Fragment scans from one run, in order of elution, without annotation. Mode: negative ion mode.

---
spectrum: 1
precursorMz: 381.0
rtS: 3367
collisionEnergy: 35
mz: [177.0,230.9,255.1,275.4,281.1,284.9,293.8,295.1,300.2,312.8,318.2,323.1,333.8,335.1,336.9,344.3,346.2,351.1,362.3,363.2,381.2]
intensity: [917,3486,720,1167,1880,1988,1153,2053,3032,1885,660,1327,433,3325,4873,617,1168,604,9999,8344,1568]

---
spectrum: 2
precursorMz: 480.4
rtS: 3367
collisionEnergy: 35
mz: [144.0,158.1,169.0,213.1,236.2,280.0,281.0,281.8,296.4,331.2,344.1,379.2,392.2,397.2,412.0,422.3,433.9,435.4,436.1,437.4,440.1,443.6,444.3,461.1,462.1,463.3,465.0,480.8]
intensity: [945,817,1133,1793,1074,1782,3308,2293,1691,6196,1202,4104,1429,1394,3144,4748,2539,3784,6025,1913,1395,3230,2203,1974,9999,5995,1201,1147]

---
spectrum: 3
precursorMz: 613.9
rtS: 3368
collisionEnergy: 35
mz: [259.3,289.2,298.3,314.7,317.3,353.4,389.4,419.2,452.0,465.2,480.0,482.4,495.4,502.7,509.3,527.4,539.3,545.9,552.4,554.0,564.3,567.2,569.5,579.4,593.7,594.9,595.9,605.4]
intensity: [2383,2041,2697,2915,5029,1858,2905,4401,7895,2032,8295,3361,7104,1859,4946,3718,2939,2313,9999,7631,2036,7284,6816,8974,3183,2907,6420,4130]

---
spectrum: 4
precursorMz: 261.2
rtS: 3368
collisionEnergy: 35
mz: [214.9,216.9,243.2]
intensity: [293,222,9999]

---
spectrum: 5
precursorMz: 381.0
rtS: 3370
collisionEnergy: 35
mz: [150.9,169.0,199.2,221.3,226.2,249.2,267.0,270.3,287.2,293.2,301.5,305.2,312.9,319.0,323.0,325.5,334.1,335.3,336.9,343.2,344.6,346.5,352.4,358.4,361.1,362.2,363.0,380.9]
intensity: [810,2722,1672,926,1843,1404,906,911,1451,3193,928,2115,2157,2398,1152,6166,757,5478,4250,1092,1377,2859,1285,1555,2098,9999,7377,1642]

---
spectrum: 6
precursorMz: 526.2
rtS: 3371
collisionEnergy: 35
mz: [359.0,378.2,414.2,421.1,441.2,442.0,446.4,455.5,457.9,459.1,469.4,476.6,479.7,480.3,482.1,483.0,490.3,494.5,507.9,508.5,517.2,519.1]
intensity: [1489,1870,2253,3010,3078,1817,2973,1555,1810,1930,1272,1384,9999,5322,833,3166,2362,1926,6074,2071,3471,2259]

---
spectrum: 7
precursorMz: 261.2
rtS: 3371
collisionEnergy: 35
mz: [214.9,217.0,243.1,245.2]
intensity: [203,237,9999,226]

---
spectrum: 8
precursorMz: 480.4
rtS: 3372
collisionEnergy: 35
mz: [169.0,177.1,219.0,228.2,281.1,309.1,331.1,332.2,335.1,353.3,369.3,381.6,384.2,395.1,399.5,413.1,416.2,419.0,432.0,434.2,436.7,441.1,442.2,444.1,450.2,461.3,462.2,463.3]
intensity: [1697,1049,6332,1154,2737,1378,2090,1258,2132,1157,3171,2132,5615,1072,2024,2440,2158,1765,2411,4895,7240,1263,3213,6244,1905,5380,3149,9999]

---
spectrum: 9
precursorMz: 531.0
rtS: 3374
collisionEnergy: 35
mz: [239.9,241.2,281.1,285.1,301.1,305.2,322.3,331.0,339.1,372.8,383.2,415.2,419.1,441.1,443.3,447.1,456.6,457.3,462.9,468.4,471.3,484.5,487.1,494.1,494.9,512.2,513.0,515.1]
intensity: [768,769,3098,1029,880,1333,602,3105,1417,1712,2286,926,1157,882,1272,1085,1633,897,1900,597,2123,9999,4553,2656,638,1527,982,767]

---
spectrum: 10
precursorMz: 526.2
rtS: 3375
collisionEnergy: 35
mz: [266.0,343.9,385.0,412.9,419.3,422.2,447.2,457.4,458.1,463.4,468.0,469.4,476.5,480.0,480.8,483.1,483.9,490.2,502.6,507.1,508.2,509.1,517.4]
intensity: [1835,1687,1153,1166,3935,2215,2878,2086,1554,5097,3803,4812,1686,6308,9535,5903,1533,2251,1058,2181,9999,2846,4741]

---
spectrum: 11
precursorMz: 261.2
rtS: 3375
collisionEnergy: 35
mz: [243.2]
intensity: [9999]

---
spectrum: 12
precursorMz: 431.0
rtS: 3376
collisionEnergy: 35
mz: [143.2,169.0,183.4,187.3,219.1,225.0,242.0,244.2,280.8,298.8,313.4,327.6,329.2,339.5,341.2,343.5,362.6,370.1,373.4,384.9,386.0,387.2,389.2,391.1,403.4,411.3,412.2,413.4]
intensity: [1612,6913,8227,3215,1406,1310,2124,4145,3176,1677,7602,4587,2534,2121,1719,2335,1671,1401,2026,8954,8188,5678,4140,6659,4157,5253,9999,3178]

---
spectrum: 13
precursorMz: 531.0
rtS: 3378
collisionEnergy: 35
mz: [159.0,219.3,281.2,283.3,331.1,339.2,373.1,387.0,424.5,427.2,435.0,437.6,440.2,442.3,459.8,463.1,470.0,480.7,485.2,487.0,491.4,494.4,499.1,511.2,512.5,513.4,516.3,522.2]
intensity: [637,1016,723,1656,2888,853,1826,3398,1059,1490,1279,1369,1053,1709,986,1938,680,731,4924,2549,766,752,2339,1977,9999,1434,1376,4953]

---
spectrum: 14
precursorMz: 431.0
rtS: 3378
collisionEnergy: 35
mz: [143.2,155.2,169.0,173.9,191.0,227.0,259.3,263.4,275.1,281.0,315.5,317.5,329.2,331.3,334.9,363.3,371.0,373.5,385.2,386.4,387.3,389.0,390.3,391.6,394.3,412.3,413.3,430.9]
intensity: [1627,1676,3112,2474,1345,2737,2092,1828,1733,3796,947,971,1302,1481,1234,3069,969,1102,9999,6777,3506,3459,1238,4902,1848,5483,5356,1053]

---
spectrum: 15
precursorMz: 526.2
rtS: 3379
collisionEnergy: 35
mz: [195.9,208.0,296.0,356.4,384.2,386.1,392.7,400.2,439.0,440.4,453.9,466.8,471.0,479.0,480.0,480.7,489.9,497.7,508.0,509.4,525.8]
intensity: [1124,821,1170,973,1279,3676,3474,1672,3679,1706,517,1354,1505,2185,7021,3305,6811,664,9999,2247,4448]

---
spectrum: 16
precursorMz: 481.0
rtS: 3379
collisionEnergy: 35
mz: [207.1,211.1,219.1,245.1,281.1,282.9,326.4,331.1,338.4,339.2,344.9,364.1,393.0,400.6,407.4,413.3,419.3,421.3,432.1,435.1,436.3,437.1,444.4,445.3,446.1,461.1,462.4,463.2]
intensity: [1418,1754,2174,1481,6098,2159,3330,917,868,872,1605,1265,1256,873,5341,4453,2001,1007,2763,9257,850,4072,1143,1465,872,4499,1115,9999]

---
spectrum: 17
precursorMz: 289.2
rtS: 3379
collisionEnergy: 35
mz: [227.2,243.0,271.2,273.4]
intensity: [201,238,9999,225]

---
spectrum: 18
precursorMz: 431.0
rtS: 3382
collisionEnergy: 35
mz: [149.3,151.1,215.1,219.2,227.3,231.1,240.9,281.0,283.4,291.2,301.1,327.2,336.1,339.3,341.3,344.0,355.5,359.3,362.8,371.6,383.2,385.1,387.0,394.2,412.1,413.0,414.2,425.2]
intensity: [1110,1544,1031,3437,810,3393,920,5292,1981,829,4118,887,885,1157,2269,1143,2639,2788,1366,2893,1756,9999,6220,1805,3000,5986,1981,1036]

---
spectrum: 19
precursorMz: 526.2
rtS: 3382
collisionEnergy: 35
mz: [190.8,211.2,310.5,328.0,339.1,346.0,368.8,407.3,438.4,453.3,458.0,464.5,468.3,478.8,479.8,480.4,481.4,482.3,483.2,488.2,489.5,500.5,507.1,508.3,509.0,510.7,515.8]
intensity: [1835,2256,2263,2252,2015,2143,4782,1180,6786,3579,2347,1299,2956,1418,6835,2140,1661,5112,2954,2863,7455,1907,9999,2873,4509,6181,1778]

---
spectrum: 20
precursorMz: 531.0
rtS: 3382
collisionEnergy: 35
mz: [253.1,281.1,282.4,298.7,313.1,330.2,331.0,355.2,379.1,381.1,382.6,385.1,403.4,407.9,417.0,432.5,434.4,445.1,463.0,468.3,469.3,485.1,487.2,492.0,494.4,497.4,503.0,512.3]
intensity: [990,8539,2861,3464,975,1957,4641,2917,1577,3098,1959,904,1054,2245,900,2323,1891,1739,3037,1211,1283,8334,9999,978,1335,1056,1587,1947]

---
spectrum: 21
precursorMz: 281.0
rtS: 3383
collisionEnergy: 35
mz: [111.2,175.3,207.2,213.3,216.0,219.2,223.3,235.0,237.0,263.1,265.1,274.6,281.1]
intensity: [235,253,202,215,256,683,466,837,5361,6191,9999,317,573]

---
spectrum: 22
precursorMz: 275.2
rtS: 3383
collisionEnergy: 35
mz: [231.2,255.2,257.3,259.3]
intensity: [428,258,9999,330]

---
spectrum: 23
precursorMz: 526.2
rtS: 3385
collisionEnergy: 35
mz: [290.2,382.3,408.5,418.8,432.4,463.1,480.0,480.9,486.1,503.0,507.8,508.5,526.3]
intensity: [903,1427,1166,911,657,503,9999,4138,1511,2483,709,465,1529]

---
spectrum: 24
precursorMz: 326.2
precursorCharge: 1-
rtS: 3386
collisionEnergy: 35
mz: [156.0,168.9,169.8,183.0,184.1,185.1,197.0,199.1,199.8,225.1,254.0,261.3,268.2,281.5,282.3,283.0,284.0,286.0,308.0,326.3]
intensity: [209,425,394,9999,2345,596,258,565,312,353,312,288,338,493,243,214,417,203,1114,915]

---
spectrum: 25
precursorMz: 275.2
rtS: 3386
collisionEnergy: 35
mz: [217.1,231.0,255.0,257.1]
intensity: [232,451,284,9999]

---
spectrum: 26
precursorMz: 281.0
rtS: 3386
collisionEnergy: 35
mz: [92.9,137.1,199.3,213.1,219.2,221.1,229.3,234.9,236.0,237.1,239.1,249.1,250.9,251.9,253.0,261.2,263.0,264.5,265.1,281.2]
intensity: [324,269,266,431,416,252,771,2130,257,4170,292,292,624,269,277,222,8061,556,9999,351]

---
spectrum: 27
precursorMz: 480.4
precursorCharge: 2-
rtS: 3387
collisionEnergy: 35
mz: [169.0,192.7,218.7,251.2,255.3,272.9,281.2,285.3,344.0,380.2,384.3,392.0,411.0,415.2,417.6,418.4,432.9,433.9,436.1,444.2,445.2,448.2,450.2,461.9,463.0]
intensity: [627,742,848,975,1031,2751,9999,2483,3354,1067,859,626,919,745,623,917,2129,626,6493,1203,2976,629,2375,3510,7821]

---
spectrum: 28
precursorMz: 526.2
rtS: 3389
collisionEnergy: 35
mz: [233.0,256.2,267.1,287.2,387.8,410.0,430.0,432.3,463.2,464.2,480.0,480.6,481.7,483.3,508.0,509.0,516.4]
intensity: [1323,1789,1577,4484,3308,2834,1903,1232,4001,4279,9999,3762,5273,1517,8686,1964,1520]

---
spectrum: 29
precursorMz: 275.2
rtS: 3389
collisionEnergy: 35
mz: [231.0,255.1,257.2]
intensity: [423,259,9999]

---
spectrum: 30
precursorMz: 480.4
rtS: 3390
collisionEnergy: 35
mz: [219.9,231.0,259.1,280.6,281.2,299.0,306.1,326.9,331.2,360.3,384.4,390.9,395.2,401.5,408.9,416.1,418.1,434.1,435.3,437.5,440.9,444.0,458.9,459.9,461.2,461.9,463.3,471.9]
intensity: [1249,1831,1164,1278,6157,2065,1576,6869,4628,1247,2027,2951,2744,2218,1118,2428,2329,4187,9999,1608,3723,5024,1197,6547,2934,5283,2165,6845]

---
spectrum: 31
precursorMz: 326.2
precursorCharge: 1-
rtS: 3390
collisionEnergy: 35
mz: [183.0,184.2,185.0,186.1,197.1,198.1,199.1,200.0,225.9,231.3,239.3,254.2,261.2,263.8,265.0,283.2,286.5,292.2,299.0,307.1,308.1,326.4]
intensity: [9999,2380,1893,222,271,2047,1070,443,224,208,429,479,545,582,233,630,215,432,324,343,1069,1283]

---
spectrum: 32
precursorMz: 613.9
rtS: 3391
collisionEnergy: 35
mz: [179.0,331.3,339.4,347.0,356.2,358.1,382.2,392.3,398.2,453.2,465.3,469.5,479.0,521.9,546.2,547.8,551.5,552.5,555.4,556.8,567.9,569.6,571.1,578.3,582.3,590.8,595.2,596.1]
intensity: [3879,4182,4589,4060,1559,1683,2053,4570,4001,1687,1820,1297,2159,2206,9481,2873,1930,9999,4018,5034,3169,1954,2340,6352,4328,2998,8500,7011]

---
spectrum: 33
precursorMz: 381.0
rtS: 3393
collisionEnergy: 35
mz: [118.9,121.2,167.3,169.1,181.2,187.0,189.1,206.6,213.1,276.1,279.1,283.0,295.3,313.2,321.3,323.2,331.1,334.2,335.2,336.9,337.5,338.5,339.4,344.2,352.3,360.8,362.4,363.2]
intensity: [3859,750,1149,2315,1122,773,1327,1088,720,901,2697,965,1321,1452,4372,1146,1069,3476,4641,7079,1439,1124,2102,2326,2106,5473,8207,9999]

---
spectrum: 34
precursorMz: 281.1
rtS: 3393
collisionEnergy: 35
mz: [93.1,135.2,182.6,221.2,235.0,237.0,253.2,261.2,263.1,265.0,266.3,281.2]
intensity: [206,549,250,326,829,3894,389,709,6000,9999,842,364]

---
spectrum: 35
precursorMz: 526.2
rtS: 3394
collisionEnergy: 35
mz: [214.1,223.2,265.9,277.0,297.2,353.2,406.2,441.4,458.1,463.2,467.0,480.5,482.3,488.4,489.1,490.5,501.0,506.2,507.7,508.4,509.1,516.7,526.1]
intensity: [1616,2217,1770,1210,2242,3747,1838,1825,8246,5454,5839,2097,4838,1501,1542,7153,1209,2106,9999,3879,1544,1432,2417]

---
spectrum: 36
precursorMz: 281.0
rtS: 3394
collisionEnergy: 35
mz: [177.1,208.8,213.1,235.0,237.1,252.3,253.3,255.3,263.1,265.1,281.2]
intensity: [212,238,340,1218,4096,219,220,276,6044,9999,843]

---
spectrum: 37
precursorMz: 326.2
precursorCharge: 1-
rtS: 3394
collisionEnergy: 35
mz: [120.7,156.0,170.2,183.1,184.1,185.2,197.1,198.1,212.1,239.1,241.2,253.2,253.9,261.4,262.3,264.4,278.3,280.2,282.4,283.2,308.2,309.2,326.4]
intensity: [260,282,351,9999,7568,1059,493,2146,618,228,550,219,281,505,294,254,226,484,555,282,537,507,2737]

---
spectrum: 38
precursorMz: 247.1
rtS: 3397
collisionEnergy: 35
mz: [229.1,231.1]
intensity: [9999,285]

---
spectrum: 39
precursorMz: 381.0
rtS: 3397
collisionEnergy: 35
mz: [141.1,169.0,207.0,213.2,231.1,235.1,243.2,280.9,282.0,286.3,297.3,305.5,306.5,313.2,316.4,323.8,335.4,336.3,337.2,340.0,342.9,344.4,345.5,361.5,362.5,363.2,364.0,381.0]
intensity: [1763,888,928,749,1310,942,601,904,1786,1240,636,1420,904,1600,1384,599,2436,3877,5053,1584,2071,778,625,2925,1315,9999,929,1667]

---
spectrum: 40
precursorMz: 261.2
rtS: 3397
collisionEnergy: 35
mz: [217.1,243.2,245.2]
intensity: [200,9999,222]

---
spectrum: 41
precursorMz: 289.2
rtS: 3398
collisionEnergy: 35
mz: [200.9,227.2,245.1,246.2,271.2,273.2]
intensity: [208,448,427,203,9999,301]

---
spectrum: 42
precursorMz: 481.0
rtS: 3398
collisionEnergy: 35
mz: [169.2,181.2,219.3,230.9,245.1,250.9,281.2,313.5,321.1,331.1,333.1,358.7,367.8,392.6,407.0,412.8,413.7,421.2,435.1,436.7,437.7,441.2,445.1,447.4,462.1,463.4,465.8,471.6]
intensity: [6318,2154,2025,1907,4123,1792,3420,2336,1174,6606,1477,2595,4094,954,5458,7392,2839,3586,8705,5786,4021,2223,7411,3872,5844,9999,4057,3469]

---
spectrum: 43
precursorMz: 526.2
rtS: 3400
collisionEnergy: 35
mz: [200.2,203.2,370.6,371.8,398.3,406.0,410.5,418.7,430.3,435.3,441.1,446.4,451.8,480.4,481.8,485.0,486.2,490.1,492.0,500.9,506.3,507.8,509.2,511.4]
intensity: [3850,970,1207,1143,1051,1633,889,1135,2353,1431,973,1633,806,8993,9999,1302,1140,3025,729,978,3122,3342,4875,3291]

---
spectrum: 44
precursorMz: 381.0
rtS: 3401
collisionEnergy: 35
mz: [119.0,125.8,168.9,198.1,199.3,230.9,240.8,254.0,266.9,287.4,289.3,295.9,301.4,319.0,320.1,333.2,335.3,336.3,337.2,341.2,344.7,347.7,350.9,362.3,363.1,365.5,366.3]
intensity: [707,1376,1189,705,787,553,1224,484,351,1332,842,1592,972,1404,707,751,5258,1051,5058,572,2998,526,824,5864,9999,438,572]

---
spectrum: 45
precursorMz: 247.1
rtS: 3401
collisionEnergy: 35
mz: [229.1]
intensity: [9999]

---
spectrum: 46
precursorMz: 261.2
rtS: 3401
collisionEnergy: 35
mz: [217.1,243.2]
intensity: [352,9999]

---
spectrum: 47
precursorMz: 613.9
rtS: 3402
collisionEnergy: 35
mz: [260.5,273.2,376.8,451.3,462.3,475.3,484.1,524.1,526.2,539.5,541.2,542.1,542.9,566.2,567.2,569.9,574.1,579.2,581.3,586.1,590.8,595.0,595.9]
intensity: [3088,2597,867,1200,4321,1645,2097,1866,2097,2759,3986,3203,2080,3711,1867,4128,1311,5400,1758,1421,3769,9999,6410]

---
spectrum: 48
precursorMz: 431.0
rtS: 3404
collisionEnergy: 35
mz: [168.9,193.6,265.4,275.0,281.0,303.3,310.6,313.1,331.3,356.4,357.1,366.5,371.3,372.1,372.7,373.3,375.7,384.0,385.0,386.1,387.4,392.3,395.1,397.4,411.2,412.5,413.2,416.2]
intensity: [946,1239,2413,2075,4011,973,1237,950,843,2318,1165,1116,973,778,947,1174,910,1670,7011,3916,5380,3501,4128,1501,3996,8568,9999,1485]

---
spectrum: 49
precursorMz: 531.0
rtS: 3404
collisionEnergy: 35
mz: [219.1,245.3,246.1,269.0,280.9,331.0,341.3,381.0,384.9,394.9,428.4,434.3,435.2,439.2,467.1,471.8,483.4,484.7,485.3,490.1,494.1,499.1,512.4,513.0,513.8,515.3,521.9,523.0]
intensity: [2120,2527,2038,4558,8842,8417,1454,1747,2795,2208,1354,1550,1550,1548,1946,2534,5058,8139,7714,2330,3491,2632,9999,1722,4072,3115,6762,2042]

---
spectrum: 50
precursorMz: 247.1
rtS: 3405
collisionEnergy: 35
mz: [229.1]
intensity: [9999]

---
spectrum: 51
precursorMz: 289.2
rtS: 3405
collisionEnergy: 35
mz: [244.9,271.3,273.4]
intensity: [328,9999,381]

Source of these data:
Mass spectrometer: LTQ-FT (Thermo Fisher Scientific)
This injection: blank injection
Data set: LC-MS analysis of parsley
